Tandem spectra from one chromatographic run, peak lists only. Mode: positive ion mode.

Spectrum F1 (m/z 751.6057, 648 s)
291.2072 = 3
316.2236 = 4
351.7520 = 5
366.1429 = 5
413.2723 = 4
493.3317 = 4
494.0119 = 5
508.8121 = 3
702.5159 = 6
725.1308 = 5
725.4931 = 28
725.8344 = 33
726.1613 = 19
726.5007 = 12
731.1686 = 4
748.5161 = 10
748.6376 = 5
749.2750 = 4
749.4936 = 16
749.5961 = 5
749.8329 = 7
751.6064 = 100

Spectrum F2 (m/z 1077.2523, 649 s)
87.0424 = 3
157.1245 = 2
186.1227 = 3
337.1038 = 4
679.4563 = 4
737.4839 = 3
738.5019 = 3
795.5364 = 3
796.5397 = 2
853.5732 = 3
911.5809 = 2
1073.2455 = 6
1073.6879 = 2
1073.7626 = 5
1074.2764 = 13
1074.6628 = 3
1074.7717 = 12
1074.8555 = 2
1075.2676 = 10
1075.3594 = 3
1075.7285 = 29
1077.2478 = 100

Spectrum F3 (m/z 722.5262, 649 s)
87.0436 = 60
99.0802 = 100
101.0948 = 57
115.0754 = 66
175.1345 = 86
233.1704 = 47
244.1698 = 56
305.8706 = 86
306.2035 = 44
325.2202 = 93
380.2470 = 59
389.2478 = 42
409.2640 = 96
429.2881 = 56
438.2859 = 68
447.2903 = 90
467.3095 = 98
496.3242 = 67
563.3773 = 93
621.4176 = 89
679.4641 = 81
685.4274 = 76

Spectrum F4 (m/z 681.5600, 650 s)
337.1049 = 42
338.1049 = 12
365.1342 = 100
366.1380 = 22
367.1417 = 4
678.4169 = 13
681.5623 = 79

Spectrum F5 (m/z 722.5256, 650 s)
87.0452 = 52
99.0815 = 87
101.0958 = 50
117.0913 = 100
157.1242 = 51
175.1380 = 55
233.1734 = 59
267.1819 = 94
305.8675 = 53
371.2404 = 51
389.2474 = 56
438.2908 = 68
447.2943 = 92
467.8123 = 69
496.3274 = 79
505.3364 = 69
563.3742 = 79
621.4142 = 52
679.4601 = 89
685.4348 = 90
719.4742 = 57
720.4957 = 63

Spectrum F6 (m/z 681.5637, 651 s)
337.1050 = 39
338.1060 = 9
365.1361 = 100
366.1383 = 19
367.1372 = 7
615.5789 = 5
678.4164 = 16
679.4042 = 4
679.4641 = 10
681.5665 = 61

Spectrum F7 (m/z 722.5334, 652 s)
81.0303 = 54
99.0805 = 86
117.0907 = 77
157.1224 = 58
175.1323 = 71
233.1740 = 74
267.1756 = 76
306.2071 = 58
325.2218 = 92
380.2498 = 58
389.2536 = 67
409.2752 = 79
467.3038 = 52
496.3259 = 73
496.8352 = 78
505.3360 = 100
525.3504 = 57
563.3718 = 70
621.4205 = 94
679.4584 = 73
680.4637 = 66
685.4324 = 89

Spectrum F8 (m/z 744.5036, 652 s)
81.0296 = 7
87.0431 = 13
309.2792 = 12
395.3706 = 9
401.2290 = 11
645.0068 = 8
676.5798 = 12
677.5728 = 8
677.6100 = 8
725.4961 = 100
725.8331 = 78
726.1708 = 50
726.5112 = 26
741.1648 = 13
741.6294 = 11
741.9939 = 10
742.4853 = 16
742.5272 = 19
742.6013 = 11
742.8438 = 18
742.8998 = 8
744.5026 = 100

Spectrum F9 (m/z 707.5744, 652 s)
81.0267 = 6
115.0770 = 4
167.1344 = 4
186.1258 = 4
226.9561 = 4
337.1022 = 6
365.1358 = 81
366.1409 = 14
367.1454 = 6
467.3091 = 5
492.6832 = 4
563.3705 = 5
577.4009 = 4
603.4008 = 5
620.4259 = 4
633.8673 = 4
704.4838 = 15
704.5769 = 4
704.9726 = 7
705.4760 = 25
705.7975 = 28
707.5800 = 100

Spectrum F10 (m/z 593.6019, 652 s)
309.3272 = 16
310.3109 = 100
311.3131 = 31
327.3407 = 19
328.3426 = 5
590.0703 = 5
590.3604 = 6
590.4016 = 12
590.7397 = 6
591.4005 = 4
593.5974 = 94

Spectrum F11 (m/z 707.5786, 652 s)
81.0328 = 6
117.0902 = 10
157.1200 = 5
175.1369 = 4
195.8056 = 4
215.1439 = 4
233.1830 = 7
337.1066 = 21
365.1365 = 79
366.1350 = 14
367.1379 = 6
679.4568 = 6
704.2709 = 5
704.4833 = 11
704.8720 = 5
704.9658 = 13
705.0116 = 7
705.4615 = 17
705.5280 = 6
705.8015 = 17
706.0704 = 8
707.5821 = 100

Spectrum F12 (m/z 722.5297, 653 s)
99.0802 = 44
101.0954 = 57
117.0907 = 74
175.1318 = 41
305.8754 = 53
313.1982 = 37
325.8902 = 42
380.2455 = 34
389.2513 = 44
438.2903 = 42
447.2920 = 55
467.3047 = 68
467.8123 = 46
496.3339 = 55
505.3373 = 43
525.3514 = 37
525.8523 = 45
554.8767 = 36
563.3796 = 50
621.4196 = 80
679.4613 = 100
685.4413 = 53

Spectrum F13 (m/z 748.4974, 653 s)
87.0432 = 12
175.1334 = 10
365.1340 = 14
615.5800 = 25
725.1544 = 12
725.4407 = 12
725.4987 = 100
725.6867 = 11
725.8316 = 96
726.1707 = 100
726.5071 = 43
726.8309 = 21
744.5034 = 31
744.8308 = 81
745.0282 = 11
745.1629 = 44
745.4056 = 10
745.5158 = 31
745.8562 = 19
746.5132 = 17
746.6584 = 14
748.4876 = 18

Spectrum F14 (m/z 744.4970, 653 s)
87.0435 = 9
151.0752 = 7
200.1260 = 8
205.2124 = 8
229.1424 = 10
295.8701 = 8
337.1000 = 8
355.2466 = 8
591.3828 = 9
676.5928 = 10
677.5956 = 19
725.4989 = 100
725.8326 = 83
726.1631 = 36
726.5046 = 20
741.1964 = 10
741.5598 = 15
742.5084 = 53
742.5815 = 14
742.8488 = 23
744.5070 = 100

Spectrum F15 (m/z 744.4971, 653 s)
87.0424 = 12
117.0900 = 4
309.2812 = 4
395.2523 = 4
395.3613 = 4
475.2984 = 4
676.5874 = 4
713.9754 = 4
722.5928 = 4
725.1438 = 7
725.4984 = 50
725.8337 = 63
726.1672 = 26
726.4971 = 16
741.4836 = 16
741.5609 = 11
741.6106 = 5
741.8657 = 5
742.5078 = 25
742.5897 = 6
742.8448 = 27
744.4954 = 100

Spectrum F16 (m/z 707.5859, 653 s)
81.0310 = 5
99.0821 = 4
117.0831 = 4
175.1283 = 6
186.1330 = 6
230.1518 = 4
364.9517 = 5
365.1357 = 100
366.1403 = 15
409.2599 = 5
429.2887 = 5
447.2960 = 5
490.9702 = 4
496.3481 = 4
679.4665 = 4
704.0779 = 6
704.4694 = 15
704.9715 = 8
705.4738 = 18
705.5740 = 5
705.7960 = 12
707.5807 = 96

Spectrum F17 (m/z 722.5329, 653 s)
99.0810 = 46
117.0903 = 100
186.1228 = 50
244.1655 = 52
247.8301 = 53
267.1776 = 67
305.8707 = 80
325.2207 = 74
389.2540 = 56
409.2661 = 77
438.2869 = 63
447.2964 = 67
467.3140 = 53
467.8188 = 49
496.3341 = 72
496.8306 = 71
505.3362 = 63
525.3516 = 55
563.3748 = 77
621.4208 = 47
679.4583 = 77
685.4359 = 67

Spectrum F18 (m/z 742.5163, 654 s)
87.0431 = 79
101.0931 = 33
200.1173 = 33
309.2788 = 60
316.2039 = 51
337.1097 = 36
603.3842 = 30
608.4028 = 32
609.4961 = 31
619.3986 = 30
676.5784 = 40
724.2474 = 33
725.4938 = 100
725.8248 = 40
738.7482 = 32
739.4911 = 45
739.5399 = 43
739.5923 = 53
740.0997 = 32
740.1634 = 32
740.5970 = 40
740.8553 = 47

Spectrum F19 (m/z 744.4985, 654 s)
81.0308 = 5
87.0438 = 7
115.0740 = 4
117.0919 = 4
200.1235 = 4
287.1846 = 4
309.2798 = 11
310.2860 = 4
725.1594 = 5
725.4965 = 46
725.8318 = 71
726.1667 = 37
726.5031 = 19
726.8442 = 4
727.5073 = 4
741.2062 = 5
741.4989 = 4
741.6088 = 7
741.8612 = 5
742.5144 = 30
742.8419 = 25
744.4966 = 100

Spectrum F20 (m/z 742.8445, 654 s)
87.0436 = 75
158.9656 = 21
175.1279 = 26
195.0136 = 19
226.9553 = 38
337.1062 = 43
371.2424 = 18
621.4315 = 25
677.4607 = 22
699.4962 = 26
701.4746 = 18
725.5002 = 100
725.8335 = 62
726.1910 = 22
726.5220 = 19
739.5875 = 28
740.4810 = 30
740.5447 = 19
740.8342 = 32
740.8962 = 19
741.1805 = 21
742.8427 = 70

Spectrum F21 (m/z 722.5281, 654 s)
99.0793 = 51
117.0917 = 65
175.1322 = 55
267.1791 = 67
273.1864 = 50
305.8709 = 61
325.2205 = 61
364.2503 = 53
389.2515 = 82
409.2649 = 51
438.2864 = 86
438.7902 = 59
447.2925 = 100
467.3106 = 55
467.8112 = 51
496.3274 = 64
505.3377 = 85
525.8499 = 50
583.3908 = 57
621.4167 = 47
679.4567 = 57
685.4343 = 50

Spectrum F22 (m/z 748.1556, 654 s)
101.0969 = 9
309.2812 = 14
609.4865 = 9
615.5799 = 11
725.4992 = 76
725.8301 = 100
726.1678 = 89
726.5005 = 37
726.8378 = 25
727.1624 = 7
741.7157 = 8
744.1699 = 42
744.4982 = 99
744.7405 = 8
744.8309 = 96
745.1697 = 58
745.4153 = 15
745.5011 = 26
745.8370 = 19
746.5119 = 11
746.5675 = 7
746.6190 = 11

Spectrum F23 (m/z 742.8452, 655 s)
81.0288 = 42
87.0435 = 96
117.0922 = 50
175.1384 = 34
200.1221 = 95
229.1398 = 48
233.1753 = 44
239.0000 = 40
258.1677 = 35
309.2804 = 43
315.1993 = 54
337.1010 = 42
347.3019 = 35
725.4976 = 100
725.8327 = 71
726.1572 = 66
735.5663 = 42
739.4802 = 73
739.6334 = 32
740.4524 = 45
741.1860 = 64
742.8550 = 88

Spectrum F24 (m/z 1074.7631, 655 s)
87.0410 = 17
99.0836 = 23
117.0897 = 11
186.0949 = 11
186.1217 = 10
505.3215 = 25
563.3752 = 32
621.4095 = 14
680.4622 = 11
737.5055 = 16
738.5083 = 16
795.5433 = 14
796.5140 = 11
853.5955 = 30
854.5977 = 17
855.5811 = 11
911.6152 = 17
969.6707 = 14
1011.1301 = 11
1072.7854 = 13
1073.2534 = 12
1074.7704 = 100

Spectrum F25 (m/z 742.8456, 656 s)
87.0432 = 33
117.0909 = 17
200.1256 = 19
215.1405 = 12
242.2865 = 11
334.9005 = 11
337.1057 = 22
401.2339 = 22
475.2932 = 11
626.4092 = 10
661.4666 = 10
725.4925 = 40
725.8296 = 48
737.4887 = 11
739.0067 = 16
739.5258 = 18
739.5854 = 15
739.7677 = 18
740.1779 = 12
740.5759 = 13
741.1957 = 21
742.8502 = 100

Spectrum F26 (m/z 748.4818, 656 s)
365.1393 = 8
487.3231 = 6
489.5184 = 6
662.7590 = 6
704.5322 = 7
719.8523 = 7
725.5001 = 88
725.8356 = 93
726.1683 = 65
726.5056 = 42
726.8339 = 9
727.1969 = 7
744.1531 = 7
744.5056 = 63
744.5995 = 7
744.8309 = 100
745.0747 = 7
745.1724 = 77
745.5154 = 42
745.8500 = 8
746.1417 = 8
748.4738 = 8

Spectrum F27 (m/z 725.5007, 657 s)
99.0801 = 2
117.0909 = 3
175.1323 = 2
215.1484 = 2
247.8296 = 2
267.1787 = 2
305.8735 = 3
344.9002 = 2
380.2515 = 2
389.2557 = 2
409.2706 = 2
438.2905 = 2
447.2943 = 3
467.3120 = 2
505.3352 = 3
563.3778 = 2
621.4159 = 2
685.4376 = 2
718.1822 = 2
718.5087 = 2
723.8447 = 9
725.5002 = 100

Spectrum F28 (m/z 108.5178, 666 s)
77.9985 = 11
83.9305 = 5
86.0063 = 11
87.0037 = 100
88.0045 = 7
90.9471 = 6
95.0064 = 7
96.0098 = 67
97.0106 = 5
99.0090 = 6
105.0107 = 5

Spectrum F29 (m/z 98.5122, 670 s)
77.9994 = 4
87.0042 = 83
88.0039 = 6
90.9488 = 6
96.0097 = 100
97.0101 = 16

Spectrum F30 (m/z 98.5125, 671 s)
77.9990 = 7
86.0059 = 4
87.0043 = 100
90.9474 = 7
95.0124 = 4
96.0100 = 83
97.0099 = 16

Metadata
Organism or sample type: Homo sapiens
Acquired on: maXis
Run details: material: feces
Study: Danone fermentation study
